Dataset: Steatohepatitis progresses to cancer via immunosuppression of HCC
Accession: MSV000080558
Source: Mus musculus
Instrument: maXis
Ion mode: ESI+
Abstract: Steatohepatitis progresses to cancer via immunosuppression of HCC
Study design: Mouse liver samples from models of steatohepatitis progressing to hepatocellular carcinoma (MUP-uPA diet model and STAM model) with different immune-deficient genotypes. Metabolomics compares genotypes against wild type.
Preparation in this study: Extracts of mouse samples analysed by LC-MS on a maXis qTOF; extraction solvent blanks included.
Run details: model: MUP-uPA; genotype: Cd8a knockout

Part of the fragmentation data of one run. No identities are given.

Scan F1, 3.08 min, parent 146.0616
strong (>30%): 118.064 146.063
medium (5-30%): 106.981 117.057 119.059 122.021

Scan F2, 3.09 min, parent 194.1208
strong (>30%): 194.120
medium (5-30%): 110.062 118.978 135.046 144.959 147.037 152.106 164.984 167.102 169.111
weak (<5%): 102.942 114.092 120.084 148.081 178.080

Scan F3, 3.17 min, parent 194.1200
strong (>30%): 194.121
medium (5-30%): 95.091 112.991 113.965 115.085 133.070 133.102 135.042 135.081 143.081 145.103 169.005 176.073 190.062
weak (<5%): 124.113 191.071

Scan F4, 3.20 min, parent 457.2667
strong (>30%): 116.072 215.144 342.206 457.273
medium (5-30%): 117.076 130.122 156.090 162.166 213.127 243.140 253.214 284.119 297.169 298.173 331.228 332.095 339.217 343.205 359.158 377.220 391.931 438.235

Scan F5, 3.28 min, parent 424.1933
strong (>30%): 180.104 303.172
medium (5-30%): 124.077 181.106 304.177 359.134
weak (<5%): 86.097 120.082 377.139 422.174

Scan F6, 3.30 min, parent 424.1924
strong (>30%): 180.104 303.173
medium (5-30%): 124.078 301.156 304.176
weak (<5%): 181.105 305.175 377.149 422.194

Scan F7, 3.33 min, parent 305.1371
strong (>30%): 180.106 305.142
medium (5-30%): 117.083 120.084 124.076 138.091 140.997 141.140 144.045 155.108 179.115 181.107 191.181 200.074 211.753 245.077 250.165 257.107 288.165 292.097 303.127 303.174

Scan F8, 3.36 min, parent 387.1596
strong (>30%): 180.104 303.173 305.189
medium (5-30%): 181.108 304.177 306.193
weak (<5%): 116.071 120.081 121.090 126.094 303.112 385.174 385.222

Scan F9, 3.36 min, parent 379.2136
strong (>30%): 379.212
medium (5-30%): 97.065 120.081 121.067 163.111 165.093 173.064 180.105 181.104 193.140 220.157 233.079 233.163 250.156 297.185 299.201 303.169 307.176 325.161 331.226 361.210 377.270

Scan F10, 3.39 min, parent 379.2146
strong (>30%): 379.212
medium (5-30%): 119.084 120.085 121.069 145.104 154.041 160.998 180.104 190.053 199.118 268.189 303.092 313.108 323.157 357.200 363.243 364.207 370.743 373.213 376.831 377.132 377.268

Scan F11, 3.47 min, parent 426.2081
strong (>30%): 180.104 305.188
medium (5-30%): 116.074 138.095 181.108 306.190 424.192
weak (<5%): 120.083 121.094 295.140 356.240 389.263 426.214

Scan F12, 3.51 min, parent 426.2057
strong (>30%): 180.103 305.188
medium (5-30%): 115.072 120.082 126.086 143.101 171.117 180.075 221.157 225.163 230.062 243.176 263.306 300.135 306.193 315.218 331.145 335.236 353.243 354.238 371.261 389.273

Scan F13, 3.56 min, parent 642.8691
strong (>30%): 642.867
medium (5-30%): 111.076 183.147 185.090 212.106 216.126 228.142 233.132 255.117 255.146 269.204 295.136 313.155 348.721 382.156 448.253 487.303 549.167 572.458 618.212 639.780 640.338

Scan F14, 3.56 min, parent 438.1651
strong (>30%): 438.168
medium (5-30%): 120.080 133.072 136.052 151.115 157.146 189.041 211.142 221.138 223.083 268.136 290.187 310.229 325.042 336.171 346.170 351.424 355.651 369.243 387.261 420.246 436.214

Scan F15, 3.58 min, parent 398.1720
strong (>30%): 227.120 255.115 283.110 398.176
medium (5-30%): 130.065 156.143 175.114 209.111 213.127 214.113 219.112 228.118 245.116 256.119 284.112 293.043 337.201
weak (<5%): 186.050 211.039 323.114 369.196 396.112

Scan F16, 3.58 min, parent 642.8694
strong (>30%): 642.872
medium (5-30%): 110.072 195.084 212.103 215.146 255.145 313.155 317.154 331.249 333.275 342.179 367.212 380.192 410.423 426.237 501.741 531.265 589.285 639.304 640.391 640.851 641.323

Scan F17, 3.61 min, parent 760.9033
strong (>30%): 201.127 219.136 702.864 760.900
medium (5-30%): 217.142 229.124 234.122 345.154 359.153 403.154 418.239 479.485 516.224 517.237 546.278 546.325 587.258 616.309 652.342 702.349 752.386 757.848

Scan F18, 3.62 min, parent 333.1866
strong (>30%): 132.080 216.109 236.127 323.106 331.261
medium (5-30%): 131.072 168.145 170.073 183.117 191.903 202.147 221.143 226.204 239.110 250.163 255.145 261.112 279.148 285.214 294.067 298.187 331.227

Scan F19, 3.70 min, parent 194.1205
strong (>30%): 194.120
medium (5-30%): 87.953 135.044 135.122 137.060 137.981 147.125 164.989 170.999 177.131 178.154 191.068

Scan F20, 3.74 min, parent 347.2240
strong (>30%): 253.198 254.206 329.213 347.226
medium (5-30%): 85.103 98.101 145.104 147.116 159.120 160.137 161.134 162.098 172.131 185.136 197.130 202.109 233.118 255.210 271.206 311.205 330.214 331.228

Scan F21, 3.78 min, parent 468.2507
strong (>30%): 344.174 468.257
medium (5-30%): 163.114 210.128 211.126 225.135 229.159 233.093 269.140 271.152 272.154 283.142 285.160 286.164 303.174 343.164 345.183 353.252 359.171 465.362 466.236 466.297

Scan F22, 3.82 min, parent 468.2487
strong (>30%): 344.171 345.182 346.183 466.221 468.244
medium (5-30%): 152.070 163.031 168.097 173.132 180.104 261.053 277.215 285.159 295.225 342.160 343.162 354.163 366.213 372.267 451.200 456.195 466.312

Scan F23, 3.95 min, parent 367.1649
strong (>30%): 270.112 367.167
medium (5-30%): 82.068 84.048 110.070 124.078 131.087 138.094 177.166 204.097 205.103 211.093 264.177 269.108 271.111 291.177 306.672 332.148 335.200 349.214 365.141 365.201

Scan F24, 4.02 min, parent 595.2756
strong (>30%): 554.247
medium (5-30%): 344.168 462.270 480.279 498.300 518.221 536.239 537.240 555.246 556.246 572.258 592.320
weak (<5%): 337.258 463.271 464.271 573.266 574.262

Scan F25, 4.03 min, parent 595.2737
strong (>30%): 554.244 572.262
medium (5-30%): 126.022 462.271 463.265 480.276 500.220 518.231 519.227 536.241 537.242 538.236 555.254 556.250 573.258 592.327
weak (<5%): 319.254 337.254 343.169 344.172 498.295 520.230

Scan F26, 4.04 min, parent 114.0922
strong (>30%): 114.093
medium (5-30%): 100.944

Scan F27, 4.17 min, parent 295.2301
strong (>30%): 81.073 83.085 86.097 97.066 124.073 125.086 126.093 145.105 149.016 189.117 195.114 202.091 225.145 231.094 243.127 244.305 257.249 268.150 274.698 277.215 285.163 293.213

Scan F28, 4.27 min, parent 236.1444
strong (>30%): 136.055 142.124 236.147
medium (5-30%): 95.048 130.087 131.974 137.055 147.082 149.096 156.981 166.079 171.062 173.008 180.079 184.094 190.948 194.079 195.020 203.153 204.104 206.134 223.063

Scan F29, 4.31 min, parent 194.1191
strong (>30%): 194.120
medium (5-30%): 89.063 108.081 120.050 121.014 121.104 135.049 136.049 152.107 154.969 166.120 170.962 190.080

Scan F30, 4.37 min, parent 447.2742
strong (>30%): 447.270
medium (5-30%): 95.856 120.082 145.051 172.132 173.133 194.135 214.090 253.197 255.209 256.833 265.204 284.254 349.239 357.229 369.201 384.452 415.228 431.329 445.195 445.259 445.291

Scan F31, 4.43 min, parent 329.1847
strong (>30%): 109.112 111.119 121.065 121.087 123.118 135.117 175.153 202.117 209.136 238.035 247.233 265.153 269.272 273.076 285.283 288.168 293.113 300.117 311.305 313.184 322.711 327.229

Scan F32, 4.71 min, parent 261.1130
strong (>30%): 261.113
medium (5-30%): 95.087 109.100 120.082 158.100 179.045 189.043 189.118 202.073 202.976 220.146 256.060
weak (<5%): 145.026 175.046 188.027 225.144 232.129 251.090 255.977

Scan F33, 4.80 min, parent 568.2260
strong (>30%): 411.224 429.236 527.199 545.212
medium (5-30%): 393.212 394.212 412.226 430.239 447.241 465.254 491.189 509.198 528.204 546.215 547.202
weak (<5%): 291.165 337.257 355.264 356.268 415.224 448.244 545.119

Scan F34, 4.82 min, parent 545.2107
strong (>30%): 429.229 507.499 527.204 545.209
medium (5-30%): 137.053 145.068 159.082 164.062 259.212 299.190 355.271 409.182 411.232 412.231 415.336 422.247 429.306 431.200 465.256 519.505 528.198 543.264

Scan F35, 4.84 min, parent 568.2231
strong (>30%): 411.224 527.200 545.211
medium (5-30%): 182.080 355.260 373.278 393.212 412.225 429.237 430.235 447.241 465.255 469.291 470.283 487.305 491.186 509.186 528.198 546.214 565.370 566.385
weak (<5%): 510.194

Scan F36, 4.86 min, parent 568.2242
strong (>30%): 411.226 527.206 545.209 546.216
medium (5-30%): 355.262 388.756 393.212 394.227 426.950 429.237 430.243 447.240 469.288 487.300 488.302 509.188 528.206 529.201 545.104 547.215 565.334 566.371

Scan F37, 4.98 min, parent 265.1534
strong (>30%): 81.070 206.115 215.122 224.127 233.133 263.155
medium (5-30%): 131.085 139.115 145.096 162.067 163.073 179.075 184.101 198.094 199.151 224.095 225.135 242.144 249.131 251.149 253.142 254.153

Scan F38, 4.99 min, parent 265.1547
strong (>30%): 144.068 215.124 224.128 263.153
medium (5-30%): 81.067 119.090 129.047 151.072 161.135 170.078 178.079 203.103 206.118 211.166 214.113 215.206 227.136 232.124 241.136 242.139 249.123 254.152

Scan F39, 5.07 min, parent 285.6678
strong (>30%): 206.117 215.124 224.127 233.133 242.140 251.146 260.147 272.159
medium (5-30%): 131.087 133.102 145.101 152.049 161.135 171.088 191.106 199.100 234.139 254.147 257.115 263.151 269.109 274.157

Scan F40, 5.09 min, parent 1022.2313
strong (>30%): 355.266 373.277 817.585
medium (5-30%): 337.255 356.269 374.282 391.289 409.295 818.585 819.587
weak (<5%): 159.120 313.221 343.267 357.271 375.282 392.289

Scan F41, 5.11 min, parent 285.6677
strong (>30%): 215.123 224.128 233.133 242.141 251.145 260.150 272.157
medium (5-30%): 143.055 184.132 196.096 197.105 206.117 226.116 251.099 253.117 254.152 261.150 263.155 269.109 269.153 274.156 283.165

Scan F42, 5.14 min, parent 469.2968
strong (>30%): 81.070 355.267 356.270 373.274 401.254 410.261 410.761 411.222 419.267 419.769 428.272 429.232 437.278 446.281 447.244 448.248 457.788 458.291 465.252 466.258
medium (5-30%): 401.759 428.773

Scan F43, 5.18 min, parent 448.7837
strong (>30%): 337.268 353.249 355.263 373.277 389.263 401.254 409.255 410.256 411.219 418.760 419.262 427.218 427.760 428.274 429.230 437.278 437.782 445.229 446.280 447.241
medium (5-30%): 161.134 418.265

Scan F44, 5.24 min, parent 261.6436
strong (>30%): 223.117 232.125 241.133 250.136
medium (5-30%): 98.036 133.099 135.114 153.082 170.075 177.095 178.169 184.096 195.019 204.093 204.113 217.158 224.135 243.074 244.145 250.108 259.139 260.130

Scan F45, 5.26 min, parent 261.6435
strong (>30%): 223.117 232.123 241.131 250.134
medium (5-30%): 128.064 129.074 131.084 151.082 157.082 182.104 184.099 185.234 195.086 196.065 200.118 214.114 215.098 215.121 224.126 231.121 232.833 253.188

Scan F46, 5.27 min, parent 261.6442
strong (>30%): 223.121 232.123 241.130 250.137
medium (5-30%): 93.074 97.103 119.089 135.120 142.080 145.100 164.090 183.064 191.004 195.088 204.086 215.101 219.117 241.782 243.054 251.118 255.055 255.132

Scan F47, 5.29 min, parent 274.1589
strong (>30%): 215.125 224.126 233.132 263.157 272.155
medium (5-30%): 105.073 149.055 154.072 156.090 173.073 189.094 195.141 206.114 225.127 232.128 236.823 241.120 245.146 256.162 262.155 268.139 274.160

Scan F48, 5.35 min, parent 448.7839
strong (>30%): 429.231 437.282 446.283 446.784 447.249
medium (5-30%): 109.101 135.120 147.122 355.263 373.274 410.256 411.222 419.775 427.261 427.763 428.276 429.764 430.238 436.264 438.286 439.280 445.228

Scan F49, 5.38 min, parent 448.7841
strong (>30%): 355.264 437.281 437.775 446.280 446.785 447.248
medium (5-30%): 144.091 159.118 185.136 391.209 391.278 410.769 419.267 419.767 427.265 428.271 428.774 429.231 429.274 445.233 446.230 447.166

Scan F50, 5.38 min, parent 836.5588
strong (>30%): 431.279 632.414
medium (5-30%): 355.267 373.276 426.322 429.233 429.260 432.280 447.244 632.918 633.418
weak (<5%): 356.267 389.271 391.285 836.557

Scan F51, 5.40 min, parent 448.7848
strong (>30%): 437.279 446.283 446.782 447.245
medium (5-30%): 145.102 159.119 195.141 249.172 337.251 355.260 401.246 410.258 411.217 419.263 419.778 428.271 428.766 429.238 430.230 437.789 438.235 447.281

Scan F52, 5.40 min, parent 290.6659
strong (>30%): 279.158
medium (5-30%): 81.070 83.049 95.085 137.061 149.011 150.136 158.029 166.104 167.091 172.078 197.132 198.110 203.101 211.127 219.088 224.130 233.136 246.132 251.196 261.142 280.160

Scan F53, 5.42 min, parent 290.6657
strong (>30%): 261.150 279.155 280.164
medium (5-30%): 106.077 127.115 135.119 157.107 158.110 166.096 173.086 191.081 224.130 232.070 233.132 242.114 256.156 262.146 269.139 272.149 277.872 278.150 286.138

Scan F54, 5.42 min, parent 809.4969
strong (>30%): 308.170 401.211
medium (5-30%): 222.187 223.180 353.251 365.189 371.260 383.203 389.269 402.216 403.217 407.283
weak (<5%): 179.050 209.133 280.174 309.174 355.259 366.179 384.202 403.281 407.231 429.265

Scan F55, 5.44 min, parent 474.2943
strong (>30%): 431.277 447.241 474.295
medium (5-30%): 157.104 182.846 213.169 355.260 401.753 409.255 411.225 422.194 428.755 429.226 430.265 432.281 433.291 448.248 449.279 458.226 463.239 465.257 472.324

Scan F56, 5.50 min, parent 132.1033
strong (>30%): 86.097 132.104
medium (5-30%): 87.098
weak (<5%): 119.020

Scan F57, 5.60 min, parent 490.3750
strong (>30%): 490.376
medium (5-30%): 85.028
weak (<5%): 83.089 163.148 177.171 237.222 269.176 279.235 333.184 335.190 339.254 354.199 393.317 397.276 409.224 427.235 445.235 455.325 463.238 464.259 471.308 487.340

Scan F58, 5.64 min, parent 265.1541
strong (>30%): 224.127 233.132 241.129 242.138 254.147
medium (5-30%): 81.070 169.072 170.079 171.120 176.083 183.089 193.046 197.123 198.142 203.059 206.120 215.122 224.739 243.142 251.140 263.151 265.151

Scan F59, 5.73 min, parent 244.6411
strong (>30%): 224.128 233.132 242.139
medium (5-30%): 179.090 185.140 197.107 206.115 215.125 234.138
weak (<5%): 107.089 119.087 141.023 172.127 177.885 203.053 225.133 235.129

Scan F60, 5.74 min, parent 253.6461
strong (>30%): 224.126 233.134 242.140
medium (5-30%): 131.086 134.956 138.120 170.031 170.076 172.809 175.005 184.094 189.071 202.074 215.134 217.083 229.075 232.107 235.115 237.012 243.106 244.121 251.147
